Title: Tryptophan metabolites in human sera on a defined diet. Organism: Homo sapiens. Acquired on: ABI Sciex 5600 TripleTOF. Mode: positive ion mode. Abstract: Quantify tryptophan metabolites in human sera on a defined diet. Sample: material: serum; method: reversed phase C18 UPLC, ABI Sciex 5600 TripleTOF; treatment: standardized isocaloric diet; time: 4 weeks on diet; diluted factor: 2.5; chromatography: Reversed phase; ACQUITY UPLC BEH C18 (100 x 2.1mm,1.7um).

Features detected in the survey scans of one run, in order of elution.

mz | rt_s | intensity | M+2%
142.980 | 706 | 1.4e2 | -
223.158 | 706 | 1.3e2 | -
141.105 | 706 | 1.0e2 | -
292.221 | 708 | 7.9e2 | -
278.280 | 708 | 7.2e2 | -
343.252 | 708 | 5.6e2 | -
305.193 | 708 | 2.8e2 | -
270.236 | 708 | 2.8e2 | -
235.195 | 708 | 2.7e2 | -
355.153 | 708 | 2.2e2 | -
301.108 | 708 | 1.4e2 | -
197.174 | 708 | 1.1e2 | -
123.092 | 708 | 9.7e1 | -
85.948 | 708 | 7.5e1 | -
74.065 | 708 | 6.2e1 | -
102.100 | 708 | 5.9e1 | -
330.302 | 711 | 7.2e2 | -
285.099 | 711 | 5.9e2 | -
381.232 | 711 | 3.8e2 | -
224.094 | 711 | 3.5e2 | -
344.256 | 711 | 2.9e2 | -
141.972 | 711 | 2.8e2 | -
241.279 | 711 | 2.6e2 | -
205.179 | 711 | 2.3e2 | -
265.171 | 711 | 2.1e2 | -
209.177 | 711 | 2.0e2 | -
384.344 | 711 | 1.3e2 | -
115.084 | 711 | 1.3e2 | -
295.224 | 711 | 1.1e2 | -
123.127 | 711 | 9.2e1 | -
333.205 | 713 | 6.8e2 | -
139.124 | 713 | 4.4e2 | -
253.208 | 713 | 4.2e2 | -
219.162 | 713 | 2.1e2 | -
389.309 | 713 | 1.6e2 | -
283.214 | 713 | 9.8e1 | -
365.237 | 718 | 7.9e2 | -
453.264 | 718 | 2.6e2 | -
269.203 | 718 | 2.6e2 | -
477.344 | 718 | 2.6e2 | -
278.252 | 718 | 1.3e2 | -
363.219 | 718 | 1.1e2 | -
195.158 | 720 | 5.8e2 | -
240.222 | 720 | 5.4e2 | -
193.142 | 720 | 4.8e2 | -
478.382 | 720 | 4.0e2 | -
409.236 | 720 | 3.9e2 | -
223.192 | 720 | 3.5e2 | -
341.132 | 720 | 3.4e2 | -
301.178 | 720 | 3.2e2 | -
466.352 | 720 | 3.1e2 | -
241.207 | 720 | 3.0e2 | -
397.308 | 720 | 2.7e2 | -
343.324 | 720 | 2.5e2 | -
355.152 | 720 | 2.5e2 | -
220.204 | 720 | 2.3e2 | -
265.209 | 720 | 1.5e2 | -
395.250 | 720 | 1.4e2 | -
147.129 | 720 | 1.1e2 | -
239.264 | 720 | 9.8e1 | -
207.196 | 720 | 9.6e1 | -
278.279 | 722 | 8.1e2 | -
383.286 | 722 | 6.8e2 | -
314.305 | 722 | 4.6e2 | -
370.303 | 722 | 3.8e2 | -
450.325 | 722 | 3.0e2 | -
327.256 | 722 | 2.2e2 | -
249.139 | 722 | 1.7e2 | -
439.288 | 722 | 1.4e2 | -
225.174 | 725 | 5.9e2 | -
227.188 | 725 | 4.9e2 | -
395.302 | 725 | 4.2e2 | -
295.185 | 725 | 3.2e2 | -
263.191 | 725 | 3.2e2 | -
150.142 | 725 | 2.6e2 | -
95.093 | 725 | 2.2e2 | -
274.122 | 725 | 2.2e2 | -
481.300 | 727 | 6.7e2 | -
325.201 | 727 | 5.4e2 | -
121.112 | 727 | 4.3e2 | -
315.171 | 727 | 4.1e2 | -
392.334 | 727 | 3.1e2 | -
423.290 | 727 | 2.8e2 | -
167.123 | 727 | 2.1e2 | -
81.075 | 727 | 1.1e2 | -
169.103 | 727 | 9.3e1 | -
221.177 | 729 | 7.9e2 | -
368.284 | 729 | 7.8e2 | -
279.188 | 729 | 7.6e2 | -
275.217 | 729 | 5.6e2 | -
324.225 | 729 | 2.6e2 | -
167.087 | 729 | 1.7e2 | -
197.138 | 729 | 1.3e2 | -
151.126 | 729 | 1.2e2 | -
153.105 | 729 | 9.3e1 | -
359.282 | 731 | 6.4e2 | -
415.319 | 731 | 6.2e2 | -
369.230 | 731 | 3.5e2 | -
354.289 | 731 | 2.6e2 | -
379.290 | 731 | 2.0e2 | -
373.352 | 731 | 1.8e2 | -
412.319 | 731 | 1.7e2 | -
377.785 | 731 | 1.3e2 | -
380.290 | 731 | 1.1e2 | -
221.140 | 731 | 1.0e2 | -
177.072 | 734 | 4.1e2 | -
297.201 | 736 | 7.0e2 | -
357.345 | 736 | 5.5e2 | -
80.055 | 736 | 4.3e2 | -
381.328 | 736 | 4.2e2 | -
467.280 | 736 | 3.0e2 | -
289.176 | 736 | 2.7e2 | -
398.359 | 736 | 2.4e2 | -
307.189 | 736 | 2.0e2 | -
427.282 | 736 | 2.0e2 | -
396.317 | 736 | 1.8e2 | -
249.174 | 736 | 1.8e2 | -
293.244 | 736 | 1.7e2 | -
140.081 | 736 | 1.6e2 | -
447.347 | 738 | 7.3e2 | -
383.287 | 738 | 7.2e2 | -
261.250 | 738 | 4.5e2 | -
441.261 | 738 | 3.7e2 | -
69.998 | 738 | 3.7e2 | -
199.190 | 738 | 2.5e2 | -
97.962 | 738 | 2.3e2 | -
123.110 | 738 | 2.3e2 | -
469.336 | 738 | 2.3e2 | -
341.239 | 738 | 2.3e2 | -
227.155 | 738 | 1.6e2 | -
323.221 | 741 | 6.8e2 | -
375.282 | 741 | 4.3e2 | -
211.156 | 741 | 4.1e2 | -
283.222 | 741 | 3.6e2 | -
425.362 | 741 | 3.2e2 | -
301.236 | 741 | 2.9e2 | -
442.391 | 741 | 2.3e2 | -
309.241 | 741 | 2.1e2 | -
341.231 | 741 | 1.3e2 | -
492.379 | 743 | 6.3e2 | -
464.341 | 743 | 5.6e2 | -
491.379 | 743 | 4.9e2 | -
351.297 | 743 | 4.0e2 | -
486.424 | 743 | 2.4e2 | -
336.228 | 743 | 1.0e2 | -
313.236 | 745 | 5.1e2 | -
213.171 | 745 | 4.1e2 | -
266.204 | 745 | 4.1e2 | -
171.118 | 745 | 3.5e2 | -
215.150 | 745 | 2.7e2 | -
381.234 | 745 | 2.5e2 | -
179.125 | 745 | 1.8e2 | -
257.253 | 745 | 1.3e2 | -
253.169 | 748 | 7.6e2 | -
401.299 | 748 | 4.1e2 | -
465.301 | 748 | 1.1e2 | -
358.325 | 750 | 5.8e2 | -
384.355 | 750 | 4.6e2 | -
375.334 | 750 | 4.3e2 | -
293.209 | 750 | 2.4e2 | -
489.362 | 750 | 2.4e2 | -
225.209 | 750 | 2.2e2 | -
373.263 | 750 | 2.1e2 | -
339.212 | 750 | 1.4e2 | -
389.302 | 752 | 6.8e2 | -
236.226 | 752 | 5.7e2 | -
409.317 | 752 | 4.8e2 | -
219.198 | 752 | 4.5e2 | -
432.308 | 752 | 2.4e2 | -
499.352 | 752 | 2.4e2 | -
481.335 | 752 | 2.1e2 | -
201.183 | 752 | 2.0e2 | -
207.196 | 752 | 1.9e2 | -
463.394 | 752 | 1.4e2 | -
362.311 | 752 | 1.3e2 | -
212.187 | 752 | 1.3e2 | -
123.128 | 752 | 1.2e2 | -
299.174 | 754 | 4.3e2 | -
395.215 | 754 | 4.1e2 | -
267.226 | 754 | 3.8e2 | -
363.225 | 754 | 8.9e1 | -
309.203 | 757 | 5.3e2 | -
381.357 | 757 | 4.6e2 | -
223.193 | 757 | 4.1e2 | -
349.236 | 757 | 3.5e2 | -
423.382 | 757 | 3.1e2 | -
374.279 | 757 | 2.6e2 | -
319.264 | 757 | 2.2e2 | -
237.211 | 757 | 2.0e2 | -
407.253 | 757 | 1.7e2 | -
270.311 | 757 | 1.1e2 | -
341.269 | 759 | 4.0e2 | -
315.253 | 759 | 3.2e2 | -
404.345 | 759 | 3.2e2 | -
269.205 | 759 | 2.9e2 | -
415.288 | 759 | 2.4e2 | -
209.176 | 759 | 2.4e2 | -
425.304 | 759 | 1.8e2 | -
235.157 | 759 | 1.3e2 | -
383.284 | 759 | 1.3e2 | -
269.279 | 759 | 1.2e2 | -
213.136 | 759 | 8.7e1 | -
386.374 | 761 | 6.9e2 | -
436.396 | 761 | 3.7e2 | -
409.269 | 761 | 3.5e2 | -
411.251 | 761 | 3.0e2 | -
347.225 | 761 | 2.3e2 | -
363.302 | 761 | 2.0e2 | -
316.258 | 761 | 1.9e2 | -
360.353 | 761 | 1.7e2 | -
237.136 | 761 | 1.4e2 | -
348.256 | 764 | 7.3e2 | -
366.270 | 764 | 5.9e2 | -
343.323 | 764 | 4.5e2 | -
390.306 | 764 | 2.6e2 | -
372.406 | 764 | 1.7e2 | -
467.361 | 764 | 1.3e2 | -
242.312 | 764 | 1.0e2 | -
291.229 | 764 | 9.9e1 | -
305.196 | 766 | 3.6e2 | -
446.328 | 766 | 3.2e2 | -
337.239 | 766 | 2.5e2 | -
297.241 | 766 | 2.2e2 | -
397.355 | 766 | 1.8e2 | -
365.235 | 766 | 1.8e2 | -
323.183 | 766 | 1.5e2 | -
179.161 | 766 | 1.1e2 | -
252.261 | 768 | 7.4e2 | -
309.166 | 768 | 4.2e2 | -
265.209 | 768 | 3.3e2 | -
293.206 | 768 | 3.1e2 | -
327.216 | 768 | 2.5e2 | -
239.263 | 768 | 1.2e2 | -
471.354 | 771 | 6.5e2 | -
367.257 | 771 | 4.8e2 | -
332.319 | 771 | 3.7e2 | -
441.257 | 771 | 3.5e2 | -
344.392 | 771 | 2.1e2 | -
430.352 | 771 | 1.3e2 | -
395.346 | 773 | 6.6e2 | -
403.319 | 773 | 5.2e2 | -
456.410 | 773 | 3.6e2 | -
333.244 | 773 | 3.3e2 | -
351.324 | 773 | 2.5e2 | -
440.321 | 773 | 2.1e2 | -
235.231 | 773 | 1.9e2 | -
341.237 | 773 | 1.4e2 | -
130.978 | 773 | 8.8e1 | -
495.318 | 775 | 8.2e2 | -
401.350 | 775 | 7.5e2 | -
395.374 | 775 | 6.7e2 | -
357.847 | 775 | 6.3e2 | -
455.320 | 775 | 6.2e2 | -
184.092 | 775 | 5.6e2 | -
412.383 | 775 | 5.3e2 | -
439.379 | 775 | 4.3e2 | -
483.412 | 775 | 3.7e2 | -
370.301 | 775 | 3.2e2 | -
337.206 | 775 | 3.0e2 | -
352.260 | 775 | 2.5e2 | -
245.106 | 775 | 1.3e2 | -
189.183 | 775 | 1.1e2 | -
153.106 | 775 | 9.0e1 | -
433.384 | 777 | 6.9e2 | -
354.304 | 777 | 6.0e2 | -
387.246 | 777 | 5.6e2 | -
380.322 | 777 | 5.4e2 | -
330.300 | 777 | 3.0e2 | -
301.183 | 777 | 2.8e2 | -
214.203 | 777 | 2.6e2 | -
498.405 | 777 | 2.1e2 | -
396.289 | 777 | 2.1e2 | -
343.825 | 777 | 1.7e2 | -
207.196 | 777 | 1.5e2 | -
390.817 | 777 | 1.5e2 | -
377.787 | 777 | 1.4e2 | -
368.227 | 780 | 2.1e2 | -
363.255 | 780 | 1.9e2 | -
145.136 | 780 | 1.0e2 | -
267.186 | 782 | 8.1e2 | -
375.335 | 782 | 6.1e2 | -
379.219 | 782 | 5.4e2 | -
297.291 | 782 | 5.4e2 | -
163.127 | 782 | 5.1e2 | -
425.267 | 782 | 4.2e2 | -
361.208 | 782 | 3.1e2 | -
135.129 | 782 | 2.9e2 | -
239.226 | 782 | 2.8e2 | -
221.213 | 782 | 2.7e2 | -
375.258 | 782 | 2.7e2 | -
401.207 | 782 | 2.2e2 | -
234.116 | 782 | 2.1e2 | -
203.200 | 782 | 1.5e2 | -
343.322 | 784 | 6.3e2 | -
317.212 | 784 | 3.0e2 | -
308.255 | 784 | 2.6e2 | -
428.309 | 784 | 2.2e2 | -
299.296 | 784 | 2.0e2 | -
301.174 | 784 | 1.7e2 | -
153.141 | 784 | 1.6e2 | -
290.242 | 787 | 7.9e2 | -
469.342 | 787 | 7.4e2 | -
268.257 | 787 | 7.1e2 | -
291.191 | 787 | 6.3e2 | -
398.811 | 787 | 5.2e2 | -
124.097 | 787 | 5.1e2 | -
335.261 | 787 | 4.3e2 | -
108.090 | 787 | 4.2e2 | -
114.101 | 787 | 3.0e2 | -
403.829 | 787 | 2.9e2 | -
365.275 | 787 | 2.5e2 | -
319.229 | 787 | 2.4e2 | -
172.150 | 787 | 2.3e2 | -
239.117 | 787 | 1.9e2 | -
118.096 | 787 | 1.6e2 | -
295.260 | 787 | 1.6e2 | -
410.306 | 787 | 1.5e2 | -
423.286 | 789 | 6.4e2 | -
437.351 | 789 | 5.5e2 | -
429.422 | 789 | 5.4e2 | -
362.311 | 789 | 5.2e2 | -
322.313 | 789 | 3.6e2 | -
397.357 | 789 | 2.6e2 | -
227.225 | 789 | 2.5e2 | -
425.815 | 789 | 2.4e2 | -
470.353 | 789 | 1.8e2 | -
199.116 | 789 | 1.6e2 | -
295.187 | 789 | 1.3e2 | -
337.276 | 791 | 8.2e2 | -
249.211 | 791 | 7.8e2 | -
279.226 | 791 | 6.7e2 | -
414.408 | 791 | 5.0e2 | -
435.288 | 791 | 4.0e2 | -
466.870 | 791 | 3.3e2 | -
111.126 | 791 | 2.9e2 | -
403.801 | 791 | 2.3e2 | -
199.190 | 791 | 1.8e2 | -
95.093 | 791 | 1.7e2 | -
313.181 | 794 | 2.5e2 | -
400.822 | 794 | 2.0e2 | -
395.255 | 794 | 1.9e2 | -
392.306 | 794 | 1.9e2 | -
163.164 | 794 | 1.8e2 | -
363.224 | 794 | 1.8e2 | -
253.169 | 794 | 1.6e2 | -
341.320 | 794 | 1.3e2 | -
452.429 | 796 | 6.2e2 | -
359.266 | 796 | 5.9e2 | -
213.171 | 796 | 4.8e2 | -
53.016 | 796 | 4.1e2 | -
55.044 | 796 | 3.6e2 | -
351.219 | 796 | 2.5e2 | -
423.329 | 796 | 1.9e2 | -
261.214 | 796 | 1.8e2 | -
463.361 | 798 | 5.1e2 | -
309.240 | 798 | 4.3e2 | -
297.282 | 798 | 2.8e2 | -
449.417 | 798 | 2.5e2 | -
125.107 | 800 | 6.8e2 | -
409.304 | 800 | 2.9e2 | -
371.363 | 800 | 2.3e2 | -
371.281 | 800 | 2.2e2 | -
420.809 | 800 | 1.7e2 | -
177.182 | 800 | 1.2e2 | -
398.263 | 803 | 5.6e2 | -
340.324 | 803 | 4.7e2 | -
352.362 | 803 | 4.6e2 | -
493.372 | 803 | 3.7e2 | -
307.224 | 803 | 2.8e2 | -
291.230 | 803 | 1.9e2 | -
305.246 | 803 | 1.6e2 | -
347.261 | 803 | 1.5e2 | -
495.893 | 805 | 7.6e2 | -
465.363 | 805 | 7.4e2 | -
441.352 | 805 | 5.9e2 | -
263.230 | 805 | 4.7e2 | -
297.240 | 805 | 4.6e2 | -
299.304 | 805 | 3.2e2 | -
487.883 | 805 | 3.1e2 | -
241.207 | 805 | 2.8e2 | -
377.275 | 805 | 2.5e2 | -
296.329 | 805 | 2.4e2 | -
466.374 | 805 | 2.4e2 | -
349.222 | 805 | 2.2e2 | -
310.243 | 805 | 1.2e2 | -
411.820 | 807 | 8.1e2 | -
271.293 | 807 | 7.5e2 | -
429.845 | 807 | 7.2e2 | -
276.263 | 807 | 4.6e2 | -
447.402 | 807 | 4.4e2 | -
393.341 | 807 | 3.6e2 | -
455.428 | 807 | 3.3e2 | -
323.258 | 807 | 2.5e2 | -
414.281 | 807 | 2.2e2 | -
300.178 | 807 | 1.9e2 | -
321.242 | 807 | 1.6e2 | -
301.178 | 807 | 1.3e2 | -
407.829 | 810 | 6.1e2 | -
159.153 | 810 | 5.0e2 | -
414.288 | 810 | 4.0e2 | -
